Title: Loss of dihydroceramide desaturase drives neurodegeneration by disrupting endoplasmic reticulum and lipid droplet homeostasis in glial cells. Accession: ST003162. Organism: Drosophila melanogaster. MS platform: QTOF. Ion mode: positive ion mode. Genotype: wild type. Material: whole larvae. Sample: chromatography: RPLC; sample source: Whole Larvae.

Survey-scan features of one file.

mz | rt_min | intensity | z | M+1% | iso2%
226.952 | 16.90 | 2.2e3 | - | - | -
512.503 | 16.90 | 1.9e3 | - | - | -
953.278 | 16.90 | 1.5e3 | 1 | 54 | -
318.242 | 16.90 | 1.4e3 | - | - | -
924.269 | 16.91 | 6.4e3 | 1 | 83 | 78
225.209 | 16.91 | 3.3e3 | 1 | 24 | 46
951.280 | 16.91 | 1.4e3 | - | - | -
425.215 | 16.92 | 1.8e3 | - | - | -
90.977 | 16.92 | 1.6e3 | - | - | -
965.295 | 16.92 | 1.4e3 | 1 | 84 | 74
952.280 | 16.92 | 1.4e3 | - | - | -
146.165 | 16.93 | 4.6e3 | - | - | -
123.090 | 16.93 | 1.8e3 | - | - | -
266.244 | 16.93 | 1.3e3 | - | - | -
355.241 | 16.93 | 1.3e3 | - | - | -
239.225 | 16.93 | 7.2e3 | - | - | -
220.935 | 16.94 | 2.4e3 | - | - | -
110.009 | 16.94 | 1.5e3 | - | - | -
798.600 | 16.95 | 4.0e3 | - | - | -
726.505 | 16.95 | 3.6e3 | - | - | -
160.181 | 16.95 | 2.4e3 | - | - | -
748.486 | 16.97 | 1.8e3 | 1 | 46 | -
799.603 | 16.98 | 2.4e3 | - | - | -
242.919 | 16.98 | 1.5e3 | - | - | -
240.229 | 16.98 | 1.4e3 | - | - | -
563.407 | 16.98 | 4.7e3 | 1 | 42 | -
652.623 | 16.98 | 2.3e3 | - | - | -
727.509 | 16.98 | 1.5e3 | - | - | -
85.051 | 16.99 | 3.1e3 | - | - | -
614.535 | 16.99 | 3.1e3 | - | - | -
129.139 | 16.99 | 1.6e3 | - | - | -
760.200 | 16.99 | 1.4e3 | - | - | -
571.466 | 16.99 | 1.4e3 | - | - | -
734.569 | 17.00 | 9.7e3 | 1 | 50 | -
317.241 | 17.00 | 3.5e3 | - | - | -
369.257 | 17.00 | 2.0e3 | - | - | -
600.519 | 17.00 | 1.9e3 | - | - | -
710.529 | 17.00 | 1.4e3 | - | - | -
628.551 | 17.01 | 5.2e3 | 1 | 36 | -
88.087 | 17.01 | 4.1e3 | - | - | -
687.543 | 17.03 | 8.7e3 | 1 | 45 | 11
709.525 | 17.03 | 3.0e3 | - | - | -
615.538 | 17.03 | 1.5e3 | - | - | -
744.581 | 17.04 | 2.4e3 | 1 | 57 | -
441.298 | 17.05 | 2.1e3 | - | - | -
113.082 | 17.06 | 3.0e3 | - | - | -
558.484 | 17.07 | 2.0e3 | - | - | -
627.438 | 17.07 | 7.3e3 | 1 | 38 | 21
606.509 | 17.08 | 5.8e3 | 1 | 40 | -
774.501 | 17.08 | 1.4e3 | - | - | -
752.521 | 17.09 | 3.4e3 | 1 | 55 | -
705.547 | 17.09 | 1.5e3 | - | - | -
777.549 | 17.10 | 7.8e3 | 1 | 52 | -
793.522 | 17.10 | 2.0e3 | 1 | 52 | -
970.556 | 17.12 | 3.6e3 | 1 | 42 | -
918.541 | 17.12 | 9.9e3 | 1 | 52 | -
770.604 | 17.12 | 1.9e3 | - | - | -
889.686 | 17.13 | 5.4e3 | - | - | -
964.532 | 17.13 | 2.4e3 | - | - | -
883.518 | 17.13 | 2.4e3 | 1 | 59 | 34
843.530 | 17.13 | 2.1e3 | - | - | -
935.524 | 17.13 | 1.7e3 | - | - | -
969.501 | 17.13 | 1.5e3 | - | - | -
779.556 | 17.14 | 2.0e3 | 2 | 86 | -
845.540 | 17.14 | 1.9e3 | - | - | -
882.041 | 17.14 | 1.6e3 | - | - | -
839.557 | 17.14 | 1.5e3 | 2 | 61 | -
820.644 | 17.15 | 2.8e3 | - | - | -
980.511 | 17.15 | 2.6e3 | - | - | -
1230.842 | 17.15 | 2.6e3 | 2 | 83 | -
1151.362 | 17.15 | 2.5e3 | 2 | 133 | -
902.519 | 17.15 | 2.5e3 | 1 | 68 | -
791.056 | 17.15 | 2.2e3 | 2 | 58 | -
1196.351 | 17.15 | 2.2e3 | 2 | 126 | -
856.501 | 17.15 | 1.8e3 | - | - | -
959.532 | 17.15 | 1.7e3 | - | - | -
1542.144 | 17.16 | 9.9e3 | 1 | 113 | 54
1520.162 | 17.16 | 9.9e3 | 1 | 93 | 48
842.526 | 17.16 | 5.5e3 | - | - | -
841.529 | 17.16 | 5.2e3 | - | - | -
184.073 | 17.16 | 2.0e3 | - | - | -
828.559 | 17.16 | 1.9e3 | - | - | -
1185.352 | 17.16 | 1.8e3 | 2 | 153 | -
1204.845 | 17.16 | 1.8e3 | 2 | 113 | -
1542.646 | 17.17 | 4.4e3 | 2 | 255 | -
881.538 | 17.17 | 2.5e3 | - | - | -
1191.336 | 17.17 | 1.6e3 | 2 | 125 | -
1531.148 | 17.17 | 1.6e3 | 2 | 174 | -
819.641 | 17.17 | 9.9e3 | - | - | -
890.689 | 17.17 | 3.2e3 | 1 | 31 | -
880.534 | 17.17 | 2.5e3 | - | - | -
790.556 | 17.17 | 2.3e3 | 1 | 57 | -
665.583 | 17.17 | 2.1e3 | 1 | 42 | -
804.621 | 17.17 | 1.8e3 | 1 | 59 | -
1230.342 | 17.17 | 1.6e3 | - | - | -
934.521 | 17.17 | 1.5e3 | - | - | -
399.770 | 17.17 | 1.4e3 | - | - | -
958.530 | 17.18 | 2.9e3 | - | - | -
844.536 | 17.18 | 2.7e3 | - | - | -
912.525 | 17.18 | 1.6e3 | 1 | 77 | -
896.545 | 17.18 | 1.5e3 | - | - | -
965.534 | 17.19 | 1.8e3 | 1 | 43 | -
920.548 | 17.19 | 1.7e3 | - | - | -
981.514 | 17.19 | 1.5e3 | - | - | -
986.529 | 17.20 | 2.1e3 | - | - | -
1318.061 | 17.21 | 2.2e3 | 1 | 79 | 40
605.550 | 17.21 | 1.4e3 | 1 | 49 | -
1175.364 | 17.22 | 2.4e3 | 2 | 147 | -
637.624 | 17.22 | 4.4e3 | 1 | 59 | 20
575.431 | 17.22 | 3.7e3 | 1 | 41 | -
574.459 | 17.22 | 3.1e3 | - | - | -
591.403 | 17.22 | 2.5e3 | 1 | 47 | -
580.541 | 17.22 | 1.8e3 | 1 | 44 | -
123.091 | 17.22 | 1.7e3 | - | - | -
623.608 | 17.23 | 2.9e3 | 1 | 38 | -
785.085 | 17.24 | 3.6e3 | 1 | 28 | -
654.567 | 17.24 | 1.9e3 | 1 | 51 | -
1568.158 | 17.25 | 1.9e3 | 1 | 101 | 65
1188.372 | 17.26 | 3.4e3 | 2 | 132 | -
1546.174 | 17.26 | 1.7e3 | 1 | 118 | 45
996.568 | 17.27 | 2.4e3 | - | - | -
909.533 | 17.27 | 2.2e3 | - | - | -
1012.544 | 17.27 | 2.1e3 | - | - | -
882.521 | 17.27 | 1.6e3 | - | - | -
817.072 | 17.27 | 1.5e3 | 2 | 65 | -
870.551 | 17.28 | 2.2e3 | 1 | 67 | 42
944.557 | 17.29 | 9.6e3 | - | - | -
748.583 | 17.29 | 7.3e3 | 1 | 45 | 16
915.701 | 17.29 | 5.2e3 | 1 | 50 | -
1572.191 | 17.29 | 4.5e3 | 1 | 84 | 56
1594.173 | 17.29 | 4.4e3 | 1 | 138 | 51
928.533 | 17.29 | 2.8e3 | - | - | -
984.545 | 17.29 | 2.6e3 | 1 | 52 | -
892.543 | 17.29 | 2.5e3 | - | - | -
1594.677 | 17.29 | 2.3e3 | 2 | 260 | -
869.547 | 17.29 | 2.3e3 | - | - | -
1190.885 | 17.29 | 1.9e3 | 2 | 90 | -
854.575 | 17.29 | 1.5e3 | 1 | 72 | 47
1201.380 | 17.30 | 7.2e3 | 2 | 147 | -
797.592 | 17.30 | 6.5e3 | 2 | 97 | -
906.550 | 17.30 | 2.5e3 | - | - | -
1006.526 | 17.30 | 2.3e3 | 1 | 85 | 32
910.542 | 17.31 | 1.5e3 | 1 | 43 | -
945.560 | 17.32 | 5.2e3 | 1 | 33 | -
990.547 | 17.32 | 2.2e3 | 1 | 62 | 31
929.535 | 17.32 | 1.7e3 | - | - | -
839.567 | 17.32 | 1.5e3 | - | - | -
830.638 | 17.32 | 1.3e3 | 1 | 59 | -
907.554 | 17.32 | 1.8e3 | - | - | -
879.574 | 17.32 | 1.6e3 | - | - | -
995.517 | 17.32 | 1.4e3 | - | - | -
495.441 | 17.33 | 7.6e3 | 1 | 43 | -
513.451 | 17.33 | 1.4e3 | - | - | -
285.243 | 17.34 | 6.2e3 | 1 | 27 | -
603.422 | 17.34 | 1.5e3 | 1 | 55 | -
596.489 | 17.35 | 3.1e3 | - | - | -
614.570 | 17.35 | 2.5e3 | 1 | 42 | -
799.608 | 17.35 | 1.7e3 | 1 | 46 | -
1047.877 | 17.36 | 7.8e3 | 1 | 68 | 28
803.564 | 17.37 | 8.2e3 | 1 | 50 | 19
601.444 | 17.37 | 2.4e3 | - | - | -
637.478 | 17.37 | 1.6e3 | - | - | -
597.490 | 17.38 | 1.8e3 | - | - | -
819.540 | 17.38 | 1.6e3 | 1 | 55 | -
812.547 | 17.39 | 2.3e3 | 1 | 49 | -
790.560 | 17.40 | 5.7e3 | 1 | 49 | 17
90.977 | 17.40 | 1.4e3 | - | - | -
226.952 | 17.40 | 1.4e3 | - | - | -
591.402 | 17.42 | 8.0e3 | 1 | 46 | 18
654.567 | 17.42 | 3.7e3 | 1 | 46 | -
241.222 | 17.42 | 2.2e3 | - | - | -
317.242 | 17.42 | 3.4e3 | 1 | 31 | -
640.551 | 17.42 | 2.1e3 | - | - | -
225.209 | 17.43 | 2.4e3 | - | - | -
123.090 | 17.43 | 1.9e3 | - | - | -
363.231 | 17.43 | 1.6e3 | - | - | -
239.225 | 17.44 | 5.6e3 | - | - | -
613.422 | 17.44 | 1.7e3 | - | - | -
629.397 | 17.45 | 1.8e3 | - | - | -
608.467 | 17.46 | 2.6e3 | 1 | 48 | -
629.434 | 17.46 | 1.6e3 | 1 | 48 | -
598.539 | 17.47 | 1.4e3 | - | - | -
1099.908 | 17.48 | 6.2e3 | 1 | 72 | 37
830.489 | 17.48 | 3.6e3 | 1 | 51 | 19
641.590 | 17.48 | 3.5e3 | - | - | -
847.478 | 17.48 | 1.7e3 | - | - | -
820.462 | 17.48 | 1.5e3 | - | - | -
777.549 | 17.48 | 1.4e3 | - | - | -
312.261 | 17.49 | 1.9e3 | - | - | -
898.477 | 17.49 | 1.7e3 | - | - | -
796.582 | 17.50 | 1.0e4 | 1 | 46 | -
285.243 | 17.50 | 6.7e3 | 1 | 27 | -
539.467 | 17.50 | 3.5e3 | - | - | -
778.476 | 17.50 | 2.2e3 | - | - | -
834.598 | 17.50 | 2.0e3 | 1 | 55 | -
640.587 | 17.51 | 6.4e3 | - | - | -
626.575 | 17.51 | 2.1e3 | 1 | 50 | -
612.556 | 17.51 | 1.9e3 | 1 | 43 | -
916.482 | 17.51 | 1.8e3 | - | - | -
787.518 | 17.51 | 1.4e3 | - | - | -
